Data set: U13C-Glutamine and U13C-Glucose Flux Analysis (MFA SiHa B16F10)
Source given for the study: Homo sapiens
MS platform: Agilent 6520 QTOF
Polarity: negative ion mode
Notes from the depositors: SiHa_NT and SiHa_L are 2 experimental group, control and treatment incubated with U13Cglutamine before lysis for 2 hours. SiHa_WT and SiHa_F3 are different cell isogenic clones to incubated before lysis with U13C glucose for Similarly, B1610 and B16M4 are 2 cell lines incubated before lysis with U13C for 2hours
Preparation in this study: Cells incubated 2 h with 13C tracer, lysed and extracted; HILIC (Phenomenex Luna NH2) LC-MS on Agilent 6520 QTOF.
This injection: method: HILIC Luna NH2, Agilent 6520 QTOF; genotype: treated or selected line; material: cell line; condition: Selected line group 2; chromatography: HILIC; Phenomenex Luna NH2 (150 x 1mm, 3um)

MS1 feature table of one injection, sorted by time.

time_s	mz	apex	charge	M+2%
1069	253.022	2.9e3	-	-
1069	459.306	1.4e3	-	-
1069	216.920	1.3e3	-	-
1069	361.192	1.1e3	-	-
1069	260.915	1.1e3	-	-
1070	204.914	2.4e3	-	-
1070	347.043	1.5e3	-	-
1071	204.912	1.8e3	-	-
1072	177.037	1.8e3	-	-
1072	285.098	1.8e3	-	-
1072	374.858	1.4e3	-	-
1072	271.882	1.1e3	-	-
1074	208.069	1.5e3	-	-
1074	193.056	1.4e3	-	-
1074	432.263	1.3e3	-	-
1074	358.882	1.1e3	1	-
1075	422.090	1.9e3	-	-
1075	275.107	1.4e3	-	-
1075	473.290	1.1e3	-	-
1075	188.939	1.1e3	-	-
1077	436.968	1.2e3	-	-
1077	295.984	1.0e3	-	-
1078	312.895	1.8e3	-	-
1078	249.024	1.8e3	-	-
1078	371.866	1.3e3	-	-
1078	230.860	1.2e3	-	-
1078	264.010	1.2e3	-	-
1079	452.096	2.9e3	1	-
1079	325.022	1.4e3	-	-
1080	348.858	1.1e3	-	-
1082	281.039	1.2e3	-	-
1083	490.799	1.2e3	1	-
1084	372.866	1.4e3	-	-
1085	208.934	1.5e3	-	-
1085	402.997	1.3e3	-	-
1085	276.879	1.2e3	-	-
1087	585.046	2.4e3	1	-
1087	590.064	2.3e3	1	-
1087	260.917	1.2e3	-	-
1089	285.046	1.6e3	-	-
1089	380.905	1.1e3	-	-
1089	374.860	1.0e3	-	-
1090	408.011	1.1e3	-	-
1091	205.038	1.5e3	-	-
1093	177.028	1.6e3	-	-
1093	312.989	1.3e3	-	-
1094	295.999	2.5e3	-	-
1094	372.969	1.5e3	-	-
1095	270.931	2.7e3	-	-
1095	228.973	1.2e3	-	-
1095	271.881	1.0e3	-	-
1096	253.020	1.9e3	-	-
1096	230.984	1.1e3	-	-
1097	298.005	3.2e3	-	-
1097	705.991	1.8e3	-	-
1098	116.026	2.6e3	-	-
1098	285.095	1.6e3	-	-
1099	299.008	2.6e3	-	-
1099	300.010	2.2e3	-	-
1099	271.098	1.7e3	-	-
1100	211.077	1.2e3	-	-
1101	214.909	2.8e3	-	-
1101	147.031	1.7e3	-	-
1101	133.031	1.5e3	-	-
1101	374.977	1.3e3	-	-
1101	228.976	1.2e3	-	-
1101	473.289	1.1e3	-	-
1101	380.902	1.1e3	-	-
1102	132.030	2.3e3	-	-
1102	293.997	1.6e3	-	-
1102	87.010	1.5e3	-	-
1102	85.031	1.3e3	-	-
1102	178.027	1.1e3	-	-
1103	129.020	3.3e3	-	-
1103	131.027	2.3e3	-	-
1103	220.888	2.3e3	-	-
1104	255.234	1.2e3	-	-
1105	130.024	2.1e3	-	-
1105	361.190	1.0e3	-	-
1106	230.859	1.4e3	-	-
1108	312.984	1.1e3	-	-
1110	211.078	1.2e3	-	-
1111	168.965	1.2e3	-	-
1111	134.936	1.2e3	-	-
1111	260.919	1.0e3	-	-
1112	309.086	1.4e3	-	-
1114	216.916	1.1e3	-	-
1115	433.293	1.8e3	-	-
1115	314.877	1.3e3	-	-
1115	288.908	1.1e3	-	-
1116	414.867	2.4e3	-	-
1116	195.938	1.0e3	-	-
1117	248.972	2.8e3	-	-
1117	219.563	2.4e3	-	-
1117	249.023	1.6e3	-	-
1117	380.904	1.5e3	-	-
1117	451.303	1.5e3	-	-
1118	271.881	1.6e3	-	-
1118	196.994	1.5e3	-	-
1118	478.089	1.2e3	-	-
1119	332.872	1.2e3	-	-
1121	235.112	1.1e3	-	-
1122	233.045	1.9e3	-	-
1122	236.866	1.4e3	-	-
1122	462.116	1.2e3	-	-
1123	534.812	1.9e3	-	-
1123	318.887	1.7e3	-	-
1123	196.992	1.7e3	-	-
1123	332.868	1.3e3	-	-
1123	518.852	1.2e3	-	-
1123	402.009	1.1e3	-	-
1124	249.019	1.7e3	-	-
1124	312.988	1.6e3	-	-
1124	402.014	1.2e3	-	-
1124	313.992	1.1e3	-	-
1124	350.856	1.1e3	-	-
1124	220.066	1.1e3	-	-
1126	461.291	1.2e3	-	-
1127	253.021	2.1e3	-	-
1127	413.824	1.2e3	-	-
1127	295.887	1.1e3	-	-
1129	248.974	2.4e3	-	-
1129	325.023	1.0e3	-	-
1130	196.909	2.7e3	-	-
1130	275.881	1.3e3	-	-
1132	168.964	1.3e3	-	-
1132	330.994	1.2e3	-	-
1132	473.286	1.1e3	-	-
1133	176.046	3.4e3	-	-
1133	260.919	1.5e3	-	-
1133	276.881	1.1e3	-	-
1134	253.023	2.7e3	-	-
1134	409.015	2.4e3	-	-
1134	211.915	1.4e3	-	-
1134	271.883	1.3e3	-	-
1134	314.877	1.3e3	-	-
1134	445.966	1.0e3	-	-
1135	312.897	2.7e3	-	-
1135	254.958	2.1e3	-	-
1135	309.085	2.1e3	-	-
1135	354.857	1.7e3	-	-
1135	447.275	1.6e3	-	-
1135	348.854	1.6e3	-	-
1135	411.022	1.5e3	-	-
1135	255.233	1.3e3	-	-
1136	402.995	3.3e3	-	-
1136	272.881	3.1e3	-	-
1136	248.870	2.7e3	-	-
1136	188.905	2.5e3	-	-
1136	230.861	1.7e3	-	-
1137	410.019	2.1e3	-	-
1137	220.888	2.0e3	-	-
1137	196.994	2.0e3	-	-
1137	304.170	1.2e3	-	-
1137	350.854	1.1e3	-	-
1137	236.862	1.1e3	-	-
1137	578.817	1.1e3	-	-
1138	433.294	2.1e3	-	-
1138	150.944	2.0e3	-	-
1138	249.021	1.7e3	-	-
1138	364.891	1.6e3	-	-
1138	407.012	1.5e3	-	-
1138	275.106	1.4e3	-	-
1140	309.087	2.1e3	-	-
1140	448.001	1.8e3	-	-
1140	285.098	1.8e3	-	-
1140	216.916	1.1e3	-	-
1140	247.046	1.0e3	-	-
1141	254.904	2.6e3	-	-
1142	174.060	2.6e3	-	-
1142	308.839	2.0e3	-	-
1142	310.090	1.6e3	-	-
1142	453.019	1.5e3	-	-
1143	330.900	2.1e3	-	-
1143	264.009	1.6e3	-	-
1143	311.092	1.3e3	-	-
1143	408.829	1.0e3	-	-
1144	430.034	2.3e3	-	-
1144	428.028	1.9e3	-	-
1144	429.034	1.2e3	-	-
1144	272.093	1.1e3	-	-
1145	94.982	2.3e3	-	-
1145	192.950	2.0e3	-	-
1145	312.986	1.8e3	-	-
1145	368.805	1.3e3	-	-
1146	427.025	2.7e3	-	-
1146	371.868	2.6e3	-	-
1146	463.978	2.3e3	-	-
1146	504.001	2.2e3	-	-
1146	468.996	1.6e3	-	-
1146	509.017	1.3e3	-	-
1146	983.008	1.2e3	-	-
1148	233.045	1.8e3	-	-
1148	332.871	1.3e3	-	-
1150	594.772	1.1e3	-	-
1151	216.919	1.1e3	-	-
1152	254.961	1.7e3	-	-
1152	431.830	1.1e3	-	-
1153	196.909	2.9e3	-	-
1153	500.839	1.1e3	-	-
